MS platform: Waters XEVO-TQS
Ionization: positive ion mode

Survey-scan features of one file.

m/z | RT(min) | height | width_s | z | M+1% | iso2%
610.201 | 6.09 | 1.2e7 | 40 | - | - | -
832.242 | 6.09 | 1.1e7 | 13 | - | - | -
800.815 | 6.09 | 1.0e7 | 15 | - | - | -
800.303 | 6.10 | 1.3e7 | 36 | - | - | -
761.067 | 6.10 | 1.1e7 | 14 | - | - | -
798.895 | 6.12 | 1.9e7 | 282 | - | - | -
799.599 | 6.12 | 1.6e7 | 241 | - | - | -
799.919 | 6.12 | 1.5e7 | 176 | - | - | -
402.035 | 6.12 | 1.2e7 | 14 | - | - | -
542.350 | 6.12 | 1.2e7 | 79 | - | - | -
751.146 | 6.12 | 1.1e7 | 6 | - | - | -
533.773 | 6.12 | 1.0e7 | 30 | - | - | -
402.419 | 6.12 | 1.0e7 | 12 | - | - | -
621.850 | 6.12 | 9.6e6 | 12 | - | - | -
798.767 | 6.14 | 1.8e7 | 302 | - | - | -
799.407 | 6.14 | 1.7e7 | 219 | - | - | -
799.727 | 6.14 | 1.5e7 | 237 | - | - | -
799.663 | 6.14 | 1.5e7 | 190 | - | - | -
760.683 | 6.14 | 1.1e7 | 36 | - | - | -
801.007 | 6.14 | 1.0e7 | 22 | - | - | -
799.471 | 6.16 | 1.6e7 | 199 | - | - | -
609.753 | 6.16 | 1.3e7 | 98 | - | - | -
387.760 | 6.16 | 1.1e7 | 11 | - | - | -
666.208 | 6.16 | 1.0e7 | 8 | - | - | -
488.197 | 6.16 | 9.9e6 | 15 | - | - | -
144.747 | 6.17 | 1.2e7 | 13 | - | - | -
445.949 | 6.17 | 1.2e7 | 25 | - | - | -
401.971 | 6.17 | 1.1e7 | 8 | - | - | -
516.106 | 6.17 | 1.1e7 | 6 | - | - | -
799.279 | 6.19 | 1.6e7 | 252 | - | - | -
490.181 | 6.19 | 1.1e7 | 10 | - | - | -
516.042 | 6.19 | 1.0e7 | 14 | - | - | -
799.023 | 6.21 | 1.9e7 | 287 | - | - | -
751.018 | 6.21 | 1.1e7 | 13 | - | - | -
542.414 | 6.21 | 1.1e7 | 16 | - | - | -
800.495 | 6.21 | 1.1e7 | 6 | - | - | -
666.272 | 6.21 | 1.1e7 | 23 | - | - | -
250.509 | 6.21 | 9.8e6 | 5 | - | - | -
179.382 | 6.23 | 1.3e7 | 11 | - | - | -
489.925 | 6.23 | 1.1e7 | 13 | - | - | -
542.158 | 6.23 | 1.1e7 | 38 | - | - | -
446.141 | 6.23 | 1.1e7 | 11 | - | - | -
358.825 | 6.24 | 1.7e7 | 206 | - | - | -
356.777 | 6.24 | 1.5e7 | 161 | - | - | -
487.877 | 6.24 | 1.3e7 | 52 | - | - | -
356.521 | 6.24 | 1.2e7 | 22 | - | - | -
359.018 | 6.26 | 1.6e7 | 182 | - | - | -
516.234 | 6.26 | 1.0e7 | 5 | - | - | -
358.441 | 6.28 | 1.7e7 | 240 | - | - | -
799.215 | 6.28 | 1.6e7 | 249 | - | - | -
799.343 | 6.28 | 1.6e7 | 242 | - | - | -
609.945 | 6.28 | 1.4e7 | 166 | - | - | -
800.687 | 6.28 | 1.1e7 | 19 | - | - | -
139.945 | 6.28 | 1.1e7 | 7 | - | - | -
358.633 | 6.30 | 1.8e7 | 208 | - | - | -
402.099 | 6.30 | 1.2e7 | 66 | - | - | -
516.362 | 6.30 | 1.1e7 | 15 | - | - | -
800.751 | 6.30 | 1.1e7 | 21 | - | - | -
831.730 | 6.30 | 9.9e6 | 14 | - | - | -
798.831 | 6.31 | 2.0e7 | 256 | - | - | -
760.811 | 6.31 | 1.2e7 | 76 | - | - | -
144.875 | 6.31 | 1.1e7 | 6 | - | - | -
356.969 | 6.33 | 1.4e7 | 176 | - | - | -
832.050 | 6.33 | 1.4e7 | 26 | - | - | -
832.178 | 6.33 | 9.3e6 | 6 | - | - | -
358.761 | 6.35 | 1.9e7 | 204 | - | - | -
358.890 | 6.35 | 1.6e7 | 199 | - | - | -
489.861 | 6.35 | 1.3e7 | 22 | - | - | -
359.146 | 6.35 | 1.2e7 | 16 | - | - | -
516.298 | 6.35 | 1.0e7 | 11 | - | - | -
488.389 | 6.35 | 9.9e6 | 8 | - | - | -
358.505 | 6.37 | 1.7e7 | 233 | - | - | -
402.355 | 6.37 | 1.4e7 | 65 | - | - | -
760.747 | 6.37 | 1.2e7 | 35 | - | - | -
760.939 | 6.37 | 1.1e7 | 23 | - | - | -
831.858 | 6.37 | 1.1e7 | 29 | - | - | -
760.875 | 6.37 | 1.0e7 | 7 | - | - | -
402.227 | 6.39 | 1.4e7 | 211 | - | - | -
488.261 | 6.39 | 1.1e7 | 6 | - | - | -
609.561 | 6.39 | 1.0e7 | 5 | - | - | -
750.698 | 6.40 | 1.2e7 | 20 | - | - | -
751.146 | 6.40 | 1.1e7 | 5 | - | - | -
145.067 | 6.40 | 1.1e7 | 12 | - | - | -
666.208 | 6.40 | 1.1e7 | 15 | - | - | -
577.812 | 6.42 | 1.2e7 | 15 | - | - | -
489.989 | 6.42 | 1.1e7 | 11 | - | - | -
488.005 | 6.42 | 1.1e7 | 15 | - | - | -
401.971 | 6.42 | 1.1e7 | 7 | - | - | -
490.373 | 6.42 | 1.1e7 | 13 | - | - | -
577.748 | 6.42 | 1.0e7 | 22 | - | - | -
799.535 | 6.44 | 1.4e7 | 230 | - | - | -
799.983 | 6.44 | 1.4e7 | 202 | - | - | -
162.225 | 6.44 | 1.1e7 | 26 | - | - | -
140.009 | 6.46 | 1.1e7 | 11 | - | - | -
800.495 | 6.47 | 1.1e7 | 11 | - | - | -
800.623 | 6.47 | 1.0e7 | 12 | - | - | -
445.821 | 6.47 | 1.0e7 | 8 | - | - | -
542.222 | 6.49 | 1.2e7 | 49 | - | - | -
621.914 | 6.49 | 1.1e7 | 15 | - | - | -
487.941 | 6.49 | 1.1e7 | 22 | - | - | -
